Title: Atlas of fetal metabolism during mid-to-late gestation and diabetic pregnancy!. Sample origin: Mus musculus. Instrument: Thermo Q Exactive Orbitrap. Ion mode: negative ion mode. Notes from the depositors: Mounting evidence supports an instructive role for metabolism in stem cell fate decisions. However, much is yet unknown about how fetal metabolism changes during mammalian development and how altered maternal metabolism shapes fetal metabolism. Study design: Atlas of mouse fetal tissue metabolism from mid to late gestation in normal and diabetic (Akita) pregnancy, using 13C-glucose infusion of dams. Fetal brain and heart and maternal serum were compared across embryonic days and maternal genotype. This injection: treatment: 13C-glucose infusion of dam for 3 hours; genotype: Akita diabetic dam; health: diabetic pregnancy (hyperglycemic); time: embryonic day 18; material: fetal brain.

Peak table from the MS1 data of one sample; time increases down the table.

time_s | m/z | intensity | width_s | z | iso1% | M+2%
209 | 451.171 | 3.5e4 | 43 | - | - | -
209 | 218.186 | 3.3e4 | 33 | - | - | -
209 | 456.233 | 3.3e4 | 30 | - | - | -
209 | 218.094 | 3.0e4 | 39 | - | - | -
209 | 146.081 | 3.0e4 | 52 | - | - | -
209 | 309.112 | 2.9e4 | 46 | - | - | -
209 | 459.194 | 2.4e4 | 36 | - | - | -
209 | 410.041 | 2.2e4 | 107 | - | - | -
209 | 138.986 | 2.1e4 | 123 | - | - | -
209 | 194.939 | 2.0e4 | 110 | - | - | -
209 | 445.198 | 1.7e4 | 23 | - | - | -
209 | 168.057 | 1.7e4 | 233 | - | - | -
209 | 305.976 | 1.7e4 | 20 | - | - | -
209 | 160.006 | 1.4e4 | 20 | - | - | -
209 | 478.030 | 1.2e4 | 23 | - | - | -
209 | 392.119 | 1.1e4 | 20 | - | - | -
212 | 132.011 | 2.0e5 | 33 | - | - | -
212 | 400.053 | 9.7e4 | 39 | 1 | 18 | -
212 | 262.066 | 5.7e4 | 43 | - | - | -
212 | 336.897 | 5.1e4 | 91 | 1 | 27 | -
212 | 185.080 | 4.8e4 | 26 | - | - | -
212 | 256.093 | 3.5e4 | 39 | - | - | -
212 | 197.956 | 2.8e4 | 152 | - | - | -
212 | 321.079 | 2.7e4 | 39 | - | - | -
212 | 275.934 | 1.9e4 | 88 | - | - | -
212 | 236.004 | 1.8e4 | 62 | - | - | -
212 | 470.044 | 1.8e4 | 26 | - | - | -
212 | 259.920 | 1.6e4 | 88 | - | - | -
212 | 86.023 | 1.5e4 | 110 | - | - | -
212 | 346.048 | 1.4e4 | 27 | - | - | -
212 | 77.013 | 1.4e4 | 81 | - | - | -
212 | 278.040 | 1.3e4 | 23 | - | - | -
212 | 171.076 | 1.2e4 | 59 | - | - | -
212 | 94.976 | 1.2e4 | 52 | - | - | -
212 | 262.144 | 1.0e4 | 65 | - | - | -
216 | 73.028 | 1.4e5 | 87 | - | - | -
216 | 144.029 | 5.3e4 | 46 | - | - | -
216 | 188.055 | 4.9e4 | 46 | - | - | -
216 | 218.113 | 3.9e4 | 43 | - | - | -
216 | 218.111 | 3.1e4 | 23 | - | - | -
216 | 165.054 | 2.7e4 | 39 | - | - | -
216 | 358.879 | 1.9e4 | 78 | - | - | -
216 | 219.100 | 1.8e4 | 46 | - | - | -
216 | 164.982 | 1.3e4 | 91 | - | - | -
216 | 221.029 | 1.3e4 | 26 | - | - | -
219 | 258.920 | 9.1e4 | 104 | - | - | -
219 | 88.039 | 5.9e4 | 55 | - | - | -
219 | 182.998 | 4.1e4 | 30 | - | - | -
219 | 180.040 | 4.1e4 | 36 | - | - | -
219 | 218.135 | 3.5e4 | 33 | - | - | -
219 | 344.145 | 1.5e4 | 29 | - | - | -
219 | 380.904 | 1.4e4 | 65 | - | - | -
219 | 244.099 | 1.3e4 | 26 | - | - | -
219 | 244.129 | 1.3e4 | 52 | - | - | -
222 | 182.937 | 1.5e5 | 59 | - | - | -
222 | 180.032 | 8.4e4 | 46 | - | - | -
222 | 408.113 | 6.7e4 | 23 | - | - | -
222 | 184.934 | 4.5e4 | 52 | - | - | -
222 | 243.134 | 3.3e4 | 78 | - | - | -
222 | 409.181 | 2.4e4 | 32 | - | - | -
222 | 184.994 | 1.5e4 | 13 | - | - | -
222 | 218.145 | 1.5e4 | 39 | - | - | -
222 | 163.060 | 1.2e4 | 52 | - | - | -
222 | 178.071 | 1.2e4 | 16 | - | - | -
226 | 183.027 | 1.2e5 | 46 | - | - | -
226 | 182.929 | 5.5e4 | 33 | - | - | -
226 | 210.985 | 4.4e4 | 29 | - | - | -
226 | 185.027 | 3.8e4 | 45 | - | - | -
226 | 218.189 | 3.5e4 | 39 | - | - | -
226 | 370.954 | 2.7e4 | 32 | - | - | -
226 | 243.080 | 2.6e4 | 36 | - | - | -
226 | 120.995 | 2.6e4 | 33 | - | - | -
226 | 355.060 | 2.3e4 | 19 | - | - | -
226 | 110.974 | 2.0e4 | 20 | - | - | -
226 | 362.968 | 1.9e4 | 26 | - | - | -
226 | 122.023 | 1.5e4 | 75 | - | - | -
226 | 184.926 | 1.5e4 | 91 | - | - | -
226 | 430.095 | 1.3e4 | 13 | - | - | -
226 | 123.055 | 1.3e4 | 36 | - | - | -
229 | 379.014 | 1.3e5 | 26 | 1 | 12 | -
229 | 193.081 | 1.3e5 | 42 | - | - | -
229 | 166.038 | 6.6e4 | 26 | - | - | -
229 | 165.991 | 6.5e4 | 32 | - | - | -
229 | 181.026 | 5.3e4 | 52 | - | - | -
229 | 166.024 | 4.9e4 | 32 | - | - | -
229 | 144.065 | 3.0e4 | 107 | - | - | -
229 | 166.045 | 2.9e4 | 42 | - | - | -
229 | 371.034 | 2.6e4 | 45 | - | - | -
229 | 407.109 | 2.0e4 | 20 | - | - | -
229 | 461.966 | 1.9e4 | 19 | - | - | -
229 | 301.071 | 1.8e4 | 19 | - | - | -
229 | 212.053 | 1.6e4 | 20 | - | - | -
229 | 116.906 | 1.1e4 | 26 | - | - | -
232 | 339.982 | 2.1e5 | 26 | 1 | 13 | 12
232 | 182.954 | 1.2e5 | 356 | - | - | -
232 | 187.999 | 1.2e5 | 32 | - | - | -
232 | 79.955 | 8.8e4 | 32 | - | - | -
232 | 216.086 | 8.6e4 | 48 | - | - | -
232 | 377.104 | 7.7e4 | 39 | - | - | -
232 | 182.946 | 4.5e4 | 52 | - | - | -
232 | 417.959 | 4.2e4 | 26 | - | - | -
232 | 251.078 | 3.0e4 | 26 | - | - | -
232 | 100.003 | 2.7e4 | 51 | - | - | -
232 | 227.991 | 2.6e4 | 22 | - | - | -
232 | 355.024 | 2.5e4 | 22 | - | - | -
232 | 185.012 | 2.4e4 | 39 | - | - | -
232 | 443.955 | 2.3e4 | 16 | - | - | -
232 | 202.071 | 2.0e4 | 56 | - | - | -
232 | 306.025 | 1.6e4 | 16 | - | - | -
232 | 249.999 | 1.5e4 | 13 | - | - | -
232 | 184.943 | 1.4e4 | 33 | - | - | -
232 | 422.073 | 1.4e4 | 20 | - | - | -
232 | 184.977 | 1.4e4 | 26 | - | - | -
232 | 177.091 | 1.1e4 | 85 | - | - | -
235 | 190.017 | 9.0e4 | 32 | - | - | -
235 | 165.994 | 7.3e4 | 36 | - | - | -
235 | 164.057 | 5.7e4 | 35 | - | - | -
235 | 105.045 | 5.4e4 | 35 | - | - | -
235 | 182.981 | 4.0e4 | 68 | - | - | -
235 | 184.952 | 3.7e4 | 120 | - | - | -
235 | 184.968 | 2.7e4 | 110 | - | - | -
235 | 166.033 | 2.7e4 | 19 | - | - | -
235 | 298.105 | 2.6e4 | 45 | - | - | -
235 | 203.103 | 2.6e4 | 42 | - | - | -
235 | 204.032 | 2.3e4 | 32 | - | - | -
235 | 137.026 | 2.1e4 | 117 | - | - | -
235 | 327.084 | 2.1e4 | 45 | - | - | -
235 | 166.007 | 2.1e4 | 29 | - | - | -
235 | 326.123 | 1.7e4 | 35 | - | - | -
235 | 180.065 | 1.2e4 | 26 | - | - | -
235 | 174.055 | 1.1e4 | 19 | - | - | -
238 | 203.031 | 2.5e4 | 16 | - | - | -
238 | 379.171 | 2.4e4 | 13 | - | - | -
238 | 137.034 | 2.0e4 | 117 | - | - | -
238 | 328.106 | 1.2e4 | 23 | - | - | -
242 | 183.041 | 1.0e5 | 42 | - | - | -
242 | 166.041 | 6.9e4 | 23 | - | - | -
242 | 164.093 | 5.2e4 | 26 | - | - | -
242 | 165.960 | 4.8e4 | 32 | - | - | -
242 | 111.031 | 4.8e4 | 42 | - | - | -
242 | 184.988 | 4.6e4 | 39 | - | - | -
242 | 164.014 | 3.8e4 | 13 | - | - | -
242 | 142.049 | 3.2e4 | 204 | - | - | -
242 | 150.022 | 2.6e4 | 38 | - | - | -
242 | 351.131 | 1.7e4 | 19 | - | - | -
245 | 462.171 | 2.1e5 | 22 | 1 | 21 | -
245 | 178.016 | 1.2e5 | 38 | - | - | -
245 | 147.044 | 9.4e4 | 22 | - | - | -
245 | 338.036 | 6.4e4 | 39 | - | - | -
245 | 327.043 | 4.9e4 | 35 | - | - | -
245 | 111.015 | 3.5e4 | 29 | - | - | -
245 | 411.107 | 3.3e4 | 42 | - | - | -
245 | 286.067 | 2.7e4 | 29 | - | - | -
245 | 248.053 | 2.3e4 | 13 | - | - | -
245 | 353.114 | 2.0e4 | 19 | - | - | -
245 | 394.091 | 1.9e4 | 42 | - | - | -
245 | 244.118 | 1.7e4 | 49 | - | - | -
245 | 198.023 | 1.7e4 | 19 | - | - | -
245 | 148.060 | 1.6e4 | 25 | - | - | -
248 | 425.119 | 1.8e5 | 32 | - | - | -
248 | 454.148 | 1.3e5 | 35 | 1 | 21 | -
248 | 434.140 | 1.1e5 | 29 | 1 | 29 | -
248 | 296.099 | 9.3e4 | 42 | - | - | -
248 | 115.002 | 8.1e4 | 97 | - | - | -
248 | 440.096 | 4.6e4 | 32 | - | - | -
248 | 400.090 | 4.4e4 | 48 | - | - | -
248 | 164.063 | 4.0e4 | 16 | - | - | -
248 | 309.033 | 3.7e4 | 22 | - | - | -
248 | 327.022 | 3.3e4 | 26 | - | - | -
248 | 111.022 | 3.1e4 | 16 | - | - | -
248 | 424.101 | 2.9e4 | 26 | - | - | -
248 | 250.075 | 2.8e4 | 42 | - | - | -
248 | 432.068 | 2.6e4 | 16 | - | - | -
248 | 74.023 | 2.5e4 | 38 | - | - | -
248 | 164.127 | 2.5e4 | 22 | - | - | -
248 | 437.150 | 2.2e4 | 25 | - | - | -
248 | 301.139 | 2.0e4 | 48 | - | - | -
251 | 182.898 | 1.4e5 | 19 | - | - | -
251 | 487.130 | 1.2e5 | 26 | 1 | 22 | -
251 | 92.041 | 9.1e4 | 26 | - | - | -
251 | 350.108 | 8.5e4 | 38 | - | - | -
251 | 92.037 | 6.0e4 | 32 | - | - | -
251 | 305.035 | 5.6e4 | 32 | - | - | -
251 | 476.130 | 4.5e4 | 29 | - | - | -
251 | 427.111 | 4.3e4 | 29 | - | - | -
251 | 167.016 | 3.1e4 | 16 | - | - | -
251 | 112.016 | 3.0e4 | 38 | - | - | -
251 | 94.954 | 2.8e4 | 177 | - | - | -
251 | 163.039 | 2.6e4 | 35 | - | - | -
251 | 215.128 | 1.7e4 | 62 | - | - | -
254 | 92.010 | 2.0e5 | 16 | - | - | -
254 | 404.129 | 1.8e5 | 29 | 1 | 25 | -
254 | 89.036 | 1.3e5 | 13 | - | - | -
254 | 92.037 | 6.9e4 | 35 | - | - | -
254 | 174.039 | 5.4e4 | 32 | - | - | -
254 | 437.066 | 5.3e4 | 29 | - | - | -
254 | 111.006 | 4.1e4 | 81 | - | - | -
254 | 92.046 | 3.7e4 | 29 | - | - | -
254 | 281.017 | 2.8e4 | 26 | - | - | -
254 | 365.045 | 2.8e4 | 32 | - | - | -
